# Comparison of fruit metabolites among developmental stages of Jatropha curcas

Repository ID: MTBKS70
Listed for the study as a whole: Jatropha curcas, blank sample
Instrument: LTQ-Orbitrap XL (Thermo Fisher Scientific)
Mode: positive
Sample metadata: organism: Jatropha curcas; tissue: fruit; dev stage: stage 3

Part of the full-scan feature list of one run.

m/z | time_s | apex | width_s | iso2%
437.257 | 2038 | 1.1e5 | 88 | -
171.149 | 2040 | 2.7e5 | 89 | -
1118.723 | 2042 | 1.8e5 | 746 | -
275.201 | 2042 | 3.9e4 | 11 | -
304.284 | 2042 | 3.7e4 | 11 | -
435.265 | 2046 | 4.4e4 | 70 | -
237.604 | 2050 | 3.9e4 | 48 | -
473.198 | 2051 | 5.8e4 | 102 | -
473.206 | 2053 | 1.2e5 | 102 | -
205.143 | 2053 | 4.1e4 | 11 | -
235.176 | 2055 | 9.7e4 | 37 | -
257.616 | 2055 | 5.4e4 | 88 | -
435.239 | 2055 | 5.0e4 | 42 | -
235.185 | 2057 | 8.3e4 | 56 | -
223.097 | 2057 | 5.0e4 | 11 | -
435.260 | 2057 | 4.4e4 | 61 | -
316.285 | 2061 | 8.8e4 | 11 | -
546.947 | 2061 | 3.8e4 | 7 | -
343.296 | 2073 | 6.9e4 | 12 | -
496.340 | 2075 | 4.1e4 | 38 | -
345.060 | 2077 | 4.4e4 | 9 | -
235.169 | 2079 | 3.8e4 | 14 | -
235.185 | 2080 | 8.9e4 | 114 | -
534.936 | 2080 | 5.9e4 | 32 | -
378.044 | 2080 | 3.7e4 | 16 | -
1133.742 | 2080 | 3.4e4 | 159 | -
435.261 | 2082 | 3.3e4 | 28 | -
111.020 | 2086 | 4.9e4 | 214 | -
415.198 | 2087 | 6.8e4 | 39 | -
464.421 | 2091 | 7.3e4 | 12 | -
535.271 | 2091 | 3.7e4 | 23 | -
509.287 | 2094 | 1.7e5 | 32 | -
235.175 | 2096 | 8.2e4 | 25 | -
491.277 | 2098 | 4.7e4 | 27 | -
526.314 | 2098 | 3.8e4 | 36 | -
510.291 | 2100 | 4.7e4 | 34 | -
199.133 | 2102 | 4.1e4 | 13 | -
228.269 | 2107 | 9.8e4 | 27 | -
235.169 | 2107 | 3.2e4 | 33 | -
235.175 | 2111 | 9.4e4 | 33 | -
235.187 | 2111 | 7.5e4 | 50 | -
102.090 | 2111 | 4.0e4 | 9 | -
223.064 | 2112 | 3.4e4 | 16 | -
213.148 | 2114 | 9.0e4 | 11 | -
195.138 | 2114 | 7.5e4 | 11 | -
415.699 | 2131 | 3.0e4 | 13 | -
235.175 | 2138 | 9.9e4 | 34 | -
535.270 | 2138 | 4.4e4 | 46 | -
273.253 | 2138 | 4.1e4 | 24 | -
821.405 | 2138 | 3.5e4 | 103 | -
266.152 | 2138 | 3.4e4 | 24 | -
250.178 | 2140 | 1.2e5 | 23 | -
546.612 | 2140 | 6.4e4 | 28 | -
318.300 | 2144 | 4.9e4 | 11 | -
1125.684 | 2154 | 1.4e5 | 464 | -
546.319 | 2154 | 1.4e5 | 15 | -
1139.652 | 2154 | 1.4e5 | 462 | -
535.605 | 2154 | 3.3e4 | 52 | -
235.175 | 2157 | 7.3e4 | 34 | -
171.149 | 2159 | 2.2e5 | 48 | -
551.853 | 2159 | 8.8e4 | 178 | -
235.174 | 2171 | 6.4e4 | 14 | -
249.200 | 2171 | 5.8e4 | 17 | -
287.162 | 2173 | 3.5e5 | 21 | 7
173.154 | 2173 | 2.5e5 | 17 | -
115.112 | 2173 | 8.6e4 | 16 | -
336.274 | 2173 | 3.6e4 | 15 | -
322.295 | 2173 | 3.1e4 | 19 | -
249.210 | 2174 | 5.7e4 | 21 | -
553.261 | 2174 | 5.6e4 | 48 | -
350.290 | 2174 | 5.1e4 | 21 | -
249.212 | 2174 | 4.9e4 | 23 | -
249.201 | 2174 | 4.4e4 | 25 | -
821.907 | 2176 | 3.7e4 | 87 | -
541.948 | 2178 | 3.9e4 | 79 | -
328.248 | 2180 | 2.7e5 | 11 | -
293.211 | 2180 | 2.5e5 | 13 | -
275.200 | 2180 | 1.4e5 | 11 | -
1140.655 | 2180 | 9.5e4 | 447 | -
407.255 | 2180 | 9.2e4 | 62 | -
349.177 | 2180 | 7.6e4 | 9 | -
425.266 | 2180 | 3.9e4 | 46 | -
333.203 | 2182 | 1.2e5 | 11 | -
342.264 | 2182 | 4.9e4 | 11 | -
659.363 | 2184 | 3.0e5 | 9 | 7
497.311 | 2184 | 2.7e5 | 9 | -
699.356 | 2184 | 2.4e5 | 11 | 9
353.269 | 2184 | 2.4e5 | 11 | -
358.164 | 2184 | 1.2e5 | 9 | -
715.330 | 2184 | 8.3e4 | 11 | -
366.150 | 2184 | 7.0e4 | 11 | -
335.258 | 2184 | 5.5e4 | 13 | -
350.175 | 2184 | 3.5e4 | 11 | -
515.321 | 2186 | 1.2e5 | 11 | -
235.175 | 2186 | 6.7e4 | 40 | -
1148.599 | 2186 | 3.2e4 | 7 | -
535.604 | 2186 | 3.1e4 | 23 | -
104.107 | 2188 | 1.1e5 | 46 | -
415.448 | 2195 | 5.9e4 | 53 | -
158.154 | 2204 | 6.3e4 | 15 | -
253.093 | 2206 | 2.1e5 | 7 | -
253.106 | 2206 | 5.7e4 | 13 | -
534.937 | 2206 | 5.4e4 | 15 | -
253.110 | 2207 | 6.6e4 | 12 | -
861.360 | 2207 | 6.6e4 | 13 | -
253.071 | 2207 | 5.7e4 | 16 | -
253.102 | 2207 | 4.7e4 | 13 | -
253.120 | 2207 | 4.0e4 | 7 | -
253.113 | 2207 | 3.3e4 | 12 | -
253.057 | 2207 | 3.2e4 | 10 | -
253.079 | 2209 | 2.5e5 | 13 | -
253.104 | 2209 | 1.1e5 | 8 | -
253.067 | 2209 | 9.3e4 | 12 | -
253.065 | 2209 | 9.0e4 | 10 | -
253.061 | 2209 | 4.7e4 | 7 | -
1126.687 | 2209 | 3.9e4 | 159 | -
527.146 | 2209 | 3.6e4 | 8 | -
1124.681 | 2211 | 3.6e5 | 572 | -
254.083 | 2211 | 7.5e4 | 13 | -
687.330 | 2211 | 3.6e4 | 10 | -
199.280 | 2211 | 3.0e4 | 42 | -
253.063 | 2212 | 5.9e4 | 10 | -
253.059 | 2212 | 4.5e4 | 13 | -
378.044 | 2212 | 3.6e4 | 31 | -
404.232 | 2217 | 8.7e4 | 14 | -
750.492 | 2218 | 9.8e4 | 9 | -
767.401 | 2218 | 6.6e4 | 15 | -
767.353 | 2218 | 5.0e4 | 14 | -
767.662 | 2218 | 4.9e4 | 8 | -
767.372 | 2218 | 3.4e4 | 12 | -
798.545 | 2220 | 3.0e5 | 14 | 10
812.561 | 2220 | 2.6e5 | 14 | 8
778.487 | 2220 | 1.5e5 | 14 | -
1376.781 | 2220 | 1.1e5 | 15 | 13
384.255 | 2220 | 9.7e4 | 14 | -
1162.238 | 2220 | 7.1e4 | 11 | -
1144.531 | 2220 | 5.1e4 | 12 | -
731.476 | 2220 | 5.0e4 | 11 | -
396.736 | 2220 | 4.4e4 | 19 | -
1142.535 | 2220 | 4.3e4 | 15 | -
762.591 | 2220 | 3.9e4 | 11 | -
406.237 | 2220 | 3.8e4 | 15 | -
175.090 | 2220 | 3.6e4 | 103 | -
1150.751 | 2220 | 3.3e4 | 8 | -
188.721 | 2220 | 3.2e4 | 27 | -
794.462 | 2221 | 2.9e5 | 12 | -
767.569 | 2221 | 1.5e5 | 11 | -
1169.725 | 2221 | 1.2e5 | 11 | -
767.428 | 2221 | 1.2e5 | 11 | -
767.417 | 2221 | 7.4e4 | 14 | -
768.570 | 2221 | 7.2e4 | 11 | -
767.578 | 2221 | 6.3e4 | 14 | -
868.587 | 2221 | 5.7e4 | 12 | -
767.388 | 2221 | 5.5e4 | 11 | -
767.362 | 2221 | 5.4e4 | 11 | -
854.572 | 2221 | 4.5e4 | 12 | -
170.445 | 2221 | 3.3e4 | 8 | -
328.248 | 2221 | 3.3e4 | 18 | -
772.461 | 2221 | 3.0e4 | 12 | -
395.240 | 2223 | 2.9e5 | 19 | -
768.530 | 2223 | 1.7e5 | 11 | -
768.471 | 2223 | 1.7e5 | 12 | -
1193.664 | 2223 | 1.7e5 | 15 | -
767.439 | 2223 | 1.3e5 | 14 | -
749.489 | 2223 | 1.3e5 | 11 | -
1177.711 | 2223 | 9.0e4 | 11 | -
412.214 | 2223 | 6.3e4 | 19 | -
410.712 | 2223 | 6.0e4 | 19 | -
767.608 | 2223 | 5.9e4 | 16 | -
767.619 | 2223 | 5.9e4 | 11 | -
751.495 | 2223 | 4.3e4 | 15 | -
577.075 | 2223 | 3.0e4 | 11 | -
767.544 | 2225 | 2.9e5 | 11 | 18
1201.747 | 2225 | 1.9e5 | 16 | 28
1375.777 | 2225 | 1.3e5 | 17 | -
396.234 | 2225 | 1.2e5 | 15 | -
767.556 | 2225 | 1.1e5 | 11 | 26
1001.677 | 2225 | 8.5e4 | 16 | -
768.459 | 2225 | 7.3e4 | 8 | -
767.409 | 2225 | 6.3e4 | 16 | -
1161.736 | 2225 | 5.5e4 | 12 | -
779.492 | 2225 | 5.4e4 | 15 | -
264.492 | 2225 | 4.4e4 | 9 | -
419.237 | 2225 | 3.7e4 | 17 | -
694.401 | 2228 | 2.3e5 | 10 | 8
353.269 | 2228 | 1.2e5 | 10 | -
677.375 | 2228 | 1.1e5 | 11 | -
515.322 | 2228 | 9.7e4 | 10 | -
659.364 | 2228 | 3.5e4 | 8 | -
699.356 | 2229 | 6.1e4 | 9 | -
1223.730 | 2229 | 3.2e4 | 19 | -
843.454 | 2231 | 3.4e4 | 101 | -
272.191 | 2235 | 3.7e4 | 45 | -
293.211 | 2237 | 1.6e5 | 13 | -
333.203 | 2237 | 5.2e4 | 11 | -
275.200 | 2237 | 4.1e4 | 13 | -
870.497 | 2237 | 3.7e4 | 30 | -
1027.537 | 2238 | 6.7e4 | 43 | -
287.162 | 2238 | 3.8e4 | 37 | -
271.188 | 2240 | 2.6e5 | 106 | -
473.206 | 2242 | 5.2e4 | 45 | -
182.985 | 2242 | 3.3e4 | 181 | -
457.232 | 2244 | 1.5e5 | 45 | -
1028.038 | 2244 | 7.1e4 | 45 | -
869.494 | 2244 | 6.4e4 | 33 | -
1043.524 | 2244 | 3.9e4 | 37 | -
171.149 | 2246 | 1.9e5 | 50 | -
237.102 | 2246 | 6.8e4 | 35 | -
449.266 | 2246 | 4.8e4 | 44 | -
437.257 | 2246 | 4.1e4 | 43 | -
311.221 | 2248 | 1.3e5 | 21 | -
235.185 | 2252 | 9.7e4 | 28 | -
235.175 | 2252 | 8.7e4 | 34 | -
280.248 | 2252 | 8.1e4 | 101 | -
102.090 | 2252 | 3.2e4 | 13 | -
452.277 | 2253 | 3.6e5 | 45 | 3
294.264 | 2253 | 7.9e4 | 63 | -
235.189 | 2253 | 3.2e4 | 35 | -
419.191 | 2255 | 3.0e4 | 13 | -
483.271 | 2259 | 3.5e4 | 26 | -
171.149 | 2263 | 2.2e5 | 152 | -
465.261 | 2263 | 3.8e4 | 26 | -
235.174 | 2265 | 7.2e4 | 73 | -
522.355 | 2267 | 2.9e5 | 38 | -
235.174 | 2267 | 5.5e4 | 15 | -
541.948 | 2267 | 3.9e4 | 71 | -
275.200 | 2269 | 5.7e4 | 11 | -
328.248 | 2269 | 5.5e4 | 13 | -
333.204 | 2269 | 5.0e4 | 11 | -
269.172 | 2269 | 4.8e4 | 13 | -
264.217 | 2271 | 7.2e4 | 15 | -
247.190 | 2271 | 6.1e4 | 15 | -
556.607 | 2271 | 3.4e4 | 24 | -
910.521 | 2272 | 9.5e4 | 13 | 14
257.616 | 2274 | 9.5e4 | 13 | -
498.259 | 2274 | 8.7e4 | 11 | -
951.548 | 2274 | 7.4e4 | 9 | -
265.602 | 2274 | 5.5e4 | 13 | -
535.606 | 2274 | 3.4e4 | 11 | -
1048.050 | 2274 | 3.0e4 | 11 | -
295.227 | 2280 | 9.7e4 | 17 | -
330.264 | 2280 | 5.3e4 | 15 | -
335.219 | 2283 | 4.1e4 | 13 | -
349.237 | 2285 | 7.7e4 | 13 | -
235.176 | 2285 | 4.3e4 | 17 | -
389.230 | 2285 | 4.0e4 | 12 | -
235.169 | 2302 | 3.6e4 | 11 | -
542.249 | 2302 | 3.3e4 | 13 | -
535.271 | 2304 | 6.0e4 | 9 | -
311.222 | 2304 | 5.6e4 | 11 | -
331.002 | 2304 | 3.8e4 | 15 | -
781.518 | 2304 | 3.3e4 | 11 | -
327.008 | 2306 | 1.1e5 | 19 | 99
476.277 | 2314 | 2.4e5 | 13 | -
110.020 | 2314 | 4.6e4 | 37 | -
696.416 | 2316 | 1.9e5 | 11 | -
679.390 | 2316 | 1.4e5 | 11 | 9
701.371 | 2316 | 9.1e4 | 11 | -
661.379 | 2316 | 7.0e4 | 9 | -
499.326 | 2316 | 5.8e4 | 11 | -
355.284 | 2316 | 5.4e4 | 11 | -
517.337 | 2316 | 3.9e4 | 11 | -
359.172 | 2316 | 3.7e4 | 7 | -
125.986 | 2325 | 3.4e4 | 177 | -
489.284 | 2329 | 4.5e4 | 19 | -
529.277 | 2329 | 4.4e4 | 11 | -
534.936 | 2332 | 7.2e4 | 7 | -
546.612 | 2334 | 6.3e4 | 32 | -
415.448 | 2334 | 5.0e4 | 15 | -
235.185 | 2338 | 9.9e4 | 82 | -
235.175 | 2338 | 7.9e4 | 54 | -
295.227 | 2338 | 6.2e4 | 11 | -
317.121 | 2340 | 4.7e4 | 15 | -
359.076 | 2340 | 3.8e4 | 11 | -
313.237 | 2340 | 3.4e4 | 13 | -
235.169 | 2340 | 3.4e4 | 82 | -
235.191 | 2340 | 3.3e4 | 28 | -
577.277 | 2342 | 3.1e5 | 15 | 6
335.258 | 2342 | 2.1e5 | 15 | -
633.243 | 2342 | 4.5e4 | 13 | -
612.314 | 2344 | 2.6e5 | 15 | 5
617.270 | 2344 | 1.8e5 | 15 | 6
112.087 | 2344 | 9.3e4 | 490 | -
1107.555 | 2344 | 3.1e4 | 13 | -
235.175 | 2346 | 8.8e4 | 58 | -
534.936 | 2346 | 8.0e4 | 11 | -
790.243 | 2347 | 6.7e4 | 13 | 92
490.293 | 2347 | 6.3e4 | 13 | -
1023.486 | 2347 | 4.7e4 | 17 | 27
446.254 | 2349 | 3.2e5 | 17 | 3
460.269 | 2349 | 2.6e5 | 15 | -
453.167 | 2349 | 2.5e5 | 13 | 8
437.193 | 2349 | 2.1e5 | 13 | -
649.385 | 2349 | 5.5e4 | 11 | -
867.372 | 2349 | 5.2e4 | 9 | -
526.291 | 2349 | 3.6e4 | 17 | -
502.280 | 2349 | 3.4e4 | 13 | -
473.265 | 2351 | 6.3e4 | 17 | -
295.190 | 2353 | 3.1e4 | 11 | -
295.227 | 2359 | 5.3e4 | 13 | -
696.417 | 2362 | 4.9e4 | 11 | -
821.406 | 2364 | 5.8e4 | 68 | -
541.949 | 2364 | 3.5e4 | 32 | -
535.605 | 2366 | 3.5e4 | 34 | -
256.300 | 2368 | 3.6e4 | 41 | -
546.947 | 2368 | 3.0e4 | 19 | -
552.355 | 2370 | 3.4e4 | 19 | -
415.198 | 2372 | 7.6e4 | 7 | -
102.128 | 2374 | 1.8e5 | 668 | -
311.222 | 2374 | 1.2e5 | 13 | -
104.107 | 2374 | 1.0e5 | 20 | -
819.416 | 2374 | 9.1e4 | 813 | -
834.909 | 2374 | 5.5e4 | 132 | -
195.601 | 2374 | 3.6e4 | 9 | -
328.248 | 2374 | 3.5e4 | 15 | -
275.200 | 2374 | 3.2e4 | 9 | -
293.211 | 2375 | 3.1e5 | 11 | -
333.203 | 2375 | 1.2e5 | 11 | -
469.354 | 2377 | 5.1e4 | 181 | -
235.186 | 2381 | 8.4e4 | 35 | -
235.176 | 2381 | 8.1e4 | 11 | -
553.595 | 2381 | 4.4e4 | 75 | -
1132.738 | 2381 | 3.6e4 | 93 | -
235.171 | 2381 | 3.2e4 | 45 | -
556.607 | 2385 | 4.3e4 | 37 | -
811.919 | 2387 | 3.3e5 | 826 | -
616.176 | 2388 | 3.2e4 | 41 | -
187.126 | 2396 | 6.7e4 | 1031 | -
551.853 | 2398 | 8.8e4 | 622 | -
297.242 | 2398 | 4.8e4 | 76 | -
556.941 | 2398 | 4.0e4 | 74 | -
469.232 | 2403 | 5.3e4 | 31 | -
447.250 | 2405 | 2.8e5 | 31 | -
335.258 | 2405 | 1.3e5 | 33 | -
535.271 | 2409 | 4.9e4 | 25 | -
343.266 | 2411 | 1.7e5 | 36 | -
459.741 | 2411 | 1.1e5 | 12 | -
464.277 | 2411 | 1.0e5 | 34 | -
429.240 | 2411 | 6.4e4 | 33 | -
448.254 | 2411 | 5.9e4 | 33 | -
909.613 | 2411 | 3.8e4 | 12 | -
883.528 | 2411 | 3.3e4 | 7 | -
902.511 | 2412 | 1.8e5 | 14 | -
451.754 | 2412 | 1.7e5 | 12 | -
443.766 | 2412 | 6.1e4 | 12 | -
895.598 | 2412 | 5.7e4 | 14 | -
1242.189 | 2412 | 3.5e4 | 12 | -
432.781 | 2414 | 6.5e4 | 10 | -
376.306 | 2414 | 4.5e4 | 12 | -
672.416 | 2417 | 5.8e4 | 11 | -
655.390 | 2417 | 5.2e4 | 13 | -
288.253 | 2421 | 1.4e5 | 14 | -
818.914 | 2423 | 1.8e5 | 914 | -
504.308 | 2423 | 1.6e5 | 13 | -
330.337 | 2423 | 7.8e4 | 39 | -
522.355 | 2425 | 9.9e4 | 37 | -
541.949 | 2425 | 3.7e4 | 184 | -
258.623 | 2430 | 7.5e4 | 14 | -
1049.058 | 2430 | 5.9e4 | 12 | -
516.249 | 2430 | 5.1e4 | 12 | -
955.579 | 2432 | 1.3e5 | 11 | 16
500.275 | 2432 | 1.3e5 | 12 | -
235.174 | 2432 | 6.8e4 | 21 | -
415.198 | 2432 | 5.4e4 | 28 | -
266.610 | 2432 | 3.6e4 | 12 | -
995.610 | 2437 | 8.0e4 | 12 | 16
244.191 | 2437 | 3.6e4 | 117 | -
235.175 | 2439 | 8.0e4 | 34 | -
235.186 | 2439 | 7.5e4 | 69 | -
1126.598 | 2439 | 5.8e4 | 14 | 22
511.290 | 2439 | 5.0e4 | 11 | -
518.341 | 2439 | 4.0e4 | 9 | -
546.327 | 2439 | 3.9e4 | 11 | -
518.308 | 2439 | 3.5e4 | 11 | -
540.306 | 2441 | 1.4e5 | 12 | -
278.639 | 2441 | 7.6e4 | 12 | -
1035.641 | 2441 | 6.4e4 | 12 | -
556.280 | 2442 | 4.8e4 | 12 | -
535.271 | 2446 | 4.7e4 | 20 | -
285.124 | 2448 | 3.8e4 | 13 | -
261.221 | 2448 | 3.5e4 | 13 | -
537.303 | 2450 | 3.3e5 | 11 | 4
553.277 | 2450 | 1.3e5 | 13 | -
515.321 | 2450 | 1.2e5 | 11 | -
277.138 | 2450 | 5.6e4 | 11 | -
1141.658 | 2450 | 4.0e4 | 250 | -
1067.573 | 2450 | 3.4e4 | 11 | -
256.227 | 2453 | 3.4e4 | 20 | -
199.169 | 2463 | 3.1e4 | 17 | -
235.187 | 2468 | 5.5e4 | 15 | -
235.175 | 2470 | 8.0e4 | 50 | -
235.169 | 2470 | 3.4e4 | 37 | -
295.227 | 2472 | 6.2e4 | 13 | -
235.175 | 2478 | 7.4e4 | 37 | -
515.321 | 2485 | 8.5e4 | 13 | -
332.279 | 2485 | 6.8e4 | 11 | -
354.261 | 2485 | 5.3e4 | 13 | -
532.348 | 2487 | 2.6e5 | 11 | -
353.269 | 2487 | 1.9e5 | 13 | 7
537.303 | 2487 | 1.2e5 | 15 | -
